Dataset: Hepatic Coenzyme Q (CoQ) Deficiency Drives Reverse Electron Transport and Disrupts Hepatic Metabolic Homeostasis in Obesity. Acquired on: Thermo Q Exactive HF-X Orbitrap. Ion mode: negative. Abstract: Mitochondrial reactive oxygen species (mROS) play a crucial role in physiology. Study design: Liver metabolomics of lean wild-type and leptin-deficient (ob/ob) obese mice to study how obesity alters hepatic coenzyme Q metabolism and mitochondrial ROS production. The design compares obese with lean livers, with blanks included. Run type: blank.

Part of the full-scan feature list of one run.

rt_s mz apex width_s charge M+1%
583 394.851 1.2e4 35 - -
583 253.217 1.1e4 18 - -
583 398.954 1.1e4 37 - -
583 194.808 1.1e4 26 - -
583 302.948 1.0e4 41 - -
583 163.088 1.0e4 75 - -
583 358.946 1.0e4 50 - -
583 212.075 9.0e3 25 - -
583 182.010 8.9e3 138 - -
583 216.945 8.8e3 51 - -
583 116.883 8.8e3 25 - -
583 192.949 8.3e3 24 - -
583 330.964 8.0e3 42 - -
583 185.119 7.9e3 47 - -
583 256.880 7.6e3 19 - -
583 347.932 7.2e3 15 - -
583 202.946 6.1e3 14 - -
584 136.863 2.2e4 6 - -
584 145.914 1.3e4 7 - -
584 270.926 5.0e3 14 - -
585 286.917 2.5e4 42 - -
585 482.871 1.3e4 21 - -
585 140.956 1.1e4 57 - -
585 137.072 1.1e4 34 - -
585 258.987 1.0e4 31 - -
585 144.067 1.0e4 34 - -
585 368.920 1.0e4 31 - -
585 159.103 7.9e3 17 - -
585 129.019 7.3e3 38 - -
585 199.134 7.0e3 23 - -
585 258.918 6.0e3 18 - -
587 138.946 7.3e3 25 - -
588 316.889 7.8e3 36 - -
588 296.988 6.8e3 17 - -
590 312.914 1.0e4 29 - -
590 268.851 9.7e3 85 - -
591 206.950 3.3e4 24 - -
591 141.048 2.5e4 69 - -
591 94.998 1.3e4 57 - -
591 172.999 1.1e4 66 - -
591 71.014 7.1e3 26 - -
591 130.087 7.0e3 31 - -
591 183.103 6.6e3 18 - -
591 195.051 6.4e3 23 - -
591 150.948 6.4e3 15 - -
591 72.993 6.3e3 12 - -
591 167.984 5.9e3 16 - -
592 156.944 2.8e4 36 - -
592 416.899 2.0e4 178 - -
592 310.878 1.1e4 53 - -
592 492.886 1.0e4 18 - -
592 216.830 8.6e3 38 - -
592 159.870 7.1e3 8 - -
592 294.179 6.5e3 23 - -
592 392.881 6.3e3 43 - -
592 215.015 5.9e3 10 - -
594 234.929 6.0e3 34 - -
594 436.928 5.7e3 13 - -
595 205.974 1.3e4 84 - -
595 492.990 6.6e3 49 - -
595 136.937 6.6e3 17 - -
595 135.030 5.4e3 16 - -
599 137.061 7.0e3 58 - -
601 95.031 6.5e3 22 - -
603 253.218 7.8e3 27 - -
604 157.873 1.2e4 44 - -
605 283.029 6.1e3 12 - -
605 155.033 6.1e3 30 - -
605 234.158 5.5e3 41 - -
605 258.957 5.2e3 45 - -
605 172.875 5.0e3 36 - -
611 105.960 5.6e3 14 - -
613 145.971 7.9e3 15 - -
613 138.971 5.9e3 21 - -
613 404.866 5.1e3 12 - -
613 347.932 4.9e3 18 - -
614 140.987 2.2e4 11 - -
614 145.914 5.4e3 24 - -
614 391.909 5.3e3 32 - -
614 224.804 5.3e3 15 - -
616 224.024 6.3e3 62 - -
619 216.830 7.9e3 18 - -
619 182.922 5.9e3 26 - -
619 123.020 5.6e3 16 - -
619 540.914 5.1e3 14 - -
620 141.048 1.8e4 13 - -
620 173.962 7.7e3 27 - -
620 145.077 5.3e3 15 - -
624 105.990 6.3e3 51 - -
626 159.015 5.1e3 14 - -
630 239.970 7.3e3 11 - -
630 214.969 6.2e3 24 - -
630 81.046 6.0e3 47 - -
630 114.980 6.0e3 33 - -
630 129.020 5.7e3 40 - -
630 194.956 5.6e3 19 - -
631 140.987 1.7e4 7 - -
631 427.019 6.7e3 52 - -
634 138.971 9.1e3 14 - -
634 128.035 7.1e3 10 - -
634 288.887 6.2e3 21 - -
634 150.948 5.8e3 13 - -
634 281.960 5.7e3 22 - -
634 224.804 5.5e3 11 - -
634 224.993 5.1e3 11 - -
637 250.982 4.8e3 13 - -
639 101.981 1.9e4 111 - -
639 161.885 5.3e3 21 - -
640 140.986 2.3e4 8 - -
640 207.830 1.7e4 78 - -
640 272.922 1.2e4 68 - -
640 94.964 1.1e4 30 - -
640 172.917 1.1e4 15 - -
640 296.988 9.7e3 15 - -
640 139.015 9.7e3 148 - -
640 528.798 9.6e3 52 - -
640 137.028 9.0e3 130 - -
640 550.927 8.1e3 35 - -
640 182.922 7.9e3 16 - -
640 540.913 7.9e3 25 - -
640 173.119 7.7e3 94 - -
640 312.914 7.7e3 10 - -
640 159.870 7.0e3 43 - -
640 287.977 6.8e3 85 - -
640 350.870 6.0e3 16 - -
640 127.001 5.9e3 51 - -
640 167.984 5.7e3 6 - -
640 317.923 5.0e3 7 - -
641 482.871 7.7e3 49 - -
641 253.217 6.4e3 90 - -
643 244.906 1.6e4 192 - -
643 86.000 1.0e4 59 - -
643 500.815 5.1e3 15 - -
643 257.961 5.0e3 13 - -
649 410.882 2.1e4 170 - -
649 94.997 1.2e4 17 - -
649 397.859 8.1e3 19 - -
649 550.779 5.7e3 29 - -
650 135.929 1.2e4 63 - -
650 498.902 6.5e3 71 - -
650 123.020 6.1e3 30 - -
650 122.968 5.2e3 61 - -
652 520.949 5.3e3 7 - -
653 156.944 2.6e4 47 - -
653 157.873 1.8e4 30 - -
653 140.956 1.1e4 106 - -
653 244.963 6.4e3 51 - -
655 158.909 3.0e4 79 - -
655 137.072 9.9e3 193 - -
655 141.079 9.7e3 25 - -
655 182.010 8.0e3 71 - -
655 94.930 7.8e3 67 - -
655 140.957 7.8e3 11 - -
655 470.838 7.5e3 32 - -
655 440.949 6.4e3 17 - -
655 94.957 6.2e3 38 - -
655 163.908 6.0e3 23 - -
655 173.041 5.6e3 33 - -
655 214.969 5.4e3 22 - -
657 136.862 2.4e4 55 - -
657 140.987 2.0e4 17 - -
657 336.776 1.7e4 108 - -
657 157.873 1.5e4 5 - -
657 292.767 6.6e3 58 - -
657 252.890 6.3e3 35 - -
657 81.046 6.3e3 26 - -
657 353.949 5.9e3 11 - -
657 241.120 5.8e3 14 - -
657 157.916 5.3e3 43 - -
659 91.030 6.2e3 39 - -
660 227.794 1.1e4 59 - -
660 95.031 8.3e3 34 - -
660 392.881 7.2e3 22 - -
662 141.109 1.4e4 54 - -
666 532.983 5.5e3 9 - -
668 161.885 6.1e3 16 - -
668 159.103 5.6e3 10 - -
668 192.949 5.3e3 14 - -
669 159.887 1.9e4 110 - -
669 236.759 1.5e4 34 - -
669 141.049 1.4e4 10 - -
669 148.950 8.1e3 77 - -
669 528.879 5.9e3 14 - -
669 500.816 5.7e3 19 - -
670 225.796 3.8e4 170 - -
670 118.897 1.4e4 36 - -
670 138.971 7.8e3 106 - -
670 182.922 7.5e3 39 - -
670 296.763 7.1e3 16 - -
670 436.928 6.7e3 19 - -
670 296.931 5.7e3 10 - -
670 281.960 5.0e3 7 - -
672 221.801 5.6e4 164 - -
672 180.935 9.3e3 52 - -
672 540.913 6.3e3 16 - -
672 130.087 5.5e3 16 - -
672 118.942 5.1e3 45 - -
673 97.976 9.2e3 210 - -
673 159.894 8.3e3 61 - -
673 173.962 8.0e3 9 - -
673 216.830 7.7e3 57 - -
673 288.887 6.8e3 20 - -
675 164.978 1.2e4 146 - -
675 224.804 7.5e3 31 - -
675 105.936 5.0e3 49 - -
675 161.894 5.0e3 15 - -
676 141.048 2.5e4 32 - -
676 94.998 1.3e4 21 - -
676 173.000 1.1e4 39 - -
676 237.953 1.0e4 7 - -
676 141.079 8.5e3 33 - -
676 140.957 7.8e3 11 - -
676 217.062 7.4e3 54 - -
676 486.880 5.9e3 22 - -
678 200.945 6.5e3 39 - -
678 147.030 6.1e3 25 - -
678 95.031 6.0e3 10 - -
678 186.077 6.0e3 36 - -
678 239.970 5.3e3 16 - -
682 510.841 7.3e3 31 - -
682 136.937 6.5e3 10 - -
682 427.019 6.3e3 13 - -
682 486.869 5.5e3 10 - -
684 156.944 2.3e4 13 - -
684 315.927 9.0e3 38 - -
684 257.961 7.2e3 9 - -
684 244.963 7.1e3 9 - -
684 498.902 6.8e3 18 - -
684 134.047 6.8e3 69 - -
684 177.903 4.8e3 22 - -
686 128.035 5.7e3 10 - -
688 352.857 7.6e3 41 - -
688 216.830 7.5e3 38 - -
688 159.870 7.2e3 55 - -
688 133.985 6.8e3 28 - -
688 130.088 5.5e3 21 - -
688 71.014 5.1e3 38 - -
689 248.847 9.5e3 87 - -
689 100.926 6.6e3 30 - -
689 362.903 5.6e3 19 - -
689 173.046 5.3e3 19 - -
691 550.927 5.7e3 25 - -
694 241.120 6.4e3 9 - -
694 170.046 5.1e3 16 - -
695 141.921 7.3e3 25 - -
695 202.029 5.2e3 10 - -
695 136.936 5.2e3 10 - -
695 181.960 5.0e3 13 - -
701 224.024 5.0e3 38 - -
702 207.927 1.3e4 42 - -
702 213.186 1.0e4 117 - -
702 463.013 9.5e3 32 - -
702 351.861 8.0e3 42 - -
702 118.970 7.4e3 119 - -
702 391.908 6.8e3 41 - -
702 94.947 6.1e3 132 - -
704 156.944 2.7e4 24 - -
704 224.993 5.7e3 11 - -
707 157.873 1.9e4 32 - -
707 174.913 7.6e3 170 - -
707 320.892 6.4e3 24 - -
707 528.879 6.1e3 18 - -
707 142.979 5.1e3 22 - -
707 172.875 5.1e3 36 - -
707 250.982 5.1e3 19 - -
707 187.906 4.8e3 13 - -
708 239.060 6.5e3 18 - -
708 167.984 5.8e3 20 - -
708 402.895 5.2e3 13 - -
708 311.169 5.0e3 14 - -
709 94.997 1.4e4 64 - -
709 141.078 1.1e4 23 - -
709 205.160 1.0e4 120 - -
709 95.031 7.6e3 22 - -
709 244.963 7.3e3 45 - -
709 135.030 6.9e3 22 - -
709 404.866 6.5e3 36 - -
709 340.002 5.3e3 18 - -
709 363.963 5.1e3 21 - -
713 198.966 1.4e4 189 - -
713 173.000 8.9e3 23 - -
714 116.900 3.6e4 42 - -
714 214.135 5.3e3 9 - -
715 94.930 8.8e3 33 - -
715 173.041 5.4e3 26 - -
718 214.833 2.4e4 159 - -
718 173.962 1.2e4 11 - -
718 214.798 1.0e4 32 - -
718 504.837 8.3e3 10 - -
719 156.944 2.5e4 7 - -
719 141.047 2.3e4 37 - -
719 180.924 1.5e4 192 - -
719 201.020 1.3e4 206 - -
719 298.901 8.4e3 17 - -
719 159.870 7.1e3 21 - -
721 180.943 5.2e3 14 - -
721 216.796 5.0e3 14 - -
721 95.025 4.8e3 10 - -
724 105.936 6.6e3 26 - -
724 176.989 5.0e3 6 - -
725 293.891 9.8e3 47 - -
725 224.804 7.8e3 45 - -
725 428.838 7.5e3 10 - -
725 281.960 7.2e3 37 - -
727 292.767 5.3e3 22 - -
728 203.853 1.5e4 47 - -
728 148.950 1.3e4 17 - -
728 137.061 7.2e3 86 - -
728 177.984 7.0e3 123 - -
728 150.948 6.8e3 23 - -
728 130.087 6.7e3 20 - -
730 205.833 5.2e4 120 - -
730 271.888 4.6e4 138 - -
730 313.931 3.9e4 54 - -
730 262.908 2.2e4 125 - -
730 182.013 1.9e4 44 - -
730 278.001 1.8e4 14 - -
730 80.012 1.3e4 21 - -
730 178.816 1.1e4 38 - -
730 338.774 1.0e4 57 - -
730 334.778 1.0e4 90 - -
730 528.880 1.0e4 7 - -
730 234.929 9.1e3 71 - -
730 271.946 8.9e3 115 - -
730 216.830 8.3e3 33 - -
730 240.876 8.3e3 51 - -
730 173.118 8.0e3 76 - -
730 241.119 6.6e3 21 - -
730 392.881 6.1e3 35 - -
731 386.921 5.2e4 233 - -
731 206.950 2.7e4 48 - -
731 204.913 2.4e4 191 - -
731 116.935 1.2e4 147 - -
731 347.932 8.9e3 21 - -
731 163.088 8.8e3 174 - -
731 296.988 8.5e3 71 - -
731 312.914 7.1e3 11 - -
732 155.874 4.7e4 195 - -
732 236.879 3.9e4 148 - -
732 370.890 3.7e4 247 - -
732 156.944 3.6e4 24 - -
732 212.835 3.1e4 142 - -
732 181.917 1.9e4 54 - -
732 156.999 1.7e4 67 - -
732 417.322 1.5e4 45 - -
732 172.999 1.3e4 68 - -
732 294.765 1.1e4 49 - -
732 246.848 1.1e4 64 - -
732 550.779 9.7e3 24 - -
732 270.850 9.5e3 112 - -
732 404.865 9.2e3 50 - -
732 163.908 8.9e3 51 - -
732 156.895 8.0e3 51 - -
732 159.894 7.0e3 12 - -
732 294.179 6.8e3 11 - -
732 192.949 6.7e3 54 - -
732 173.041 6.2e3 14 - -
732 182.922 6.1e3 11 - -
734 157.873 1.5e4 25 - -
734 172.917 1.2e4 24 - -
734 270.889 1.1e4 37 - -
734 276.943 9.3e3 74 - -
734 216.946 8.1e3 17 - -
734 315.927 7.7e3 23 - -
735 141.048 2.0e4 10 - -
735 94.964 1.1e4 89 - -
736 198.991 1.8e4 10 - -
736 173.000 1.0e4 18 - -
736 428.839 7.0e3 7 - -
736 177.903 6.2e3 8 - -
738 143.992 1.6e4 49 - -
738 94.947 5.4e3 18 - -
738 344.958 5.3e3 13 - -
739 194.940 1.4e4 46 - -
739 391.908 8.3e3 11 - -
739 130.087 7.8e3 40 - -
739 128.035 6.3e3 10 - -
741 364.873 1.1e4 135 - -
741 86.000 8.9e3 42 - -
741 172.875 5.2e3 24 - -
742 78.959 5.7e3 14 - -
744 173.962 1.1e4 11 - -
744 330.964 1.0e4 35 - -
744 134.895 8.7e3 41 - -
744 528.798 7.7e3 80 - -
744 175.061 6.3e3 12 - -
744 281.960 6.2e3 13 - -
744 264.161 6.2e3 19 - -
745 140.987 1.7e4 16 - -
745 462.907 1.6e4 53 - -
745 94.998 1.3e4 22 - -
745 237.953 1.0e4 35 - -
745 141.079 9.1e3 37 - -
745 351.861 7.4e3 21 - -
745 552.840 5.6e3 7 - -
745 183.103 5.5e3 24 - -
745 194.955 5.3e3 17 - -
748 338.941 7.1e3 36 - -
750 141.048 2.3e4 11 - -
752 470.837 8.4e3 36 - -
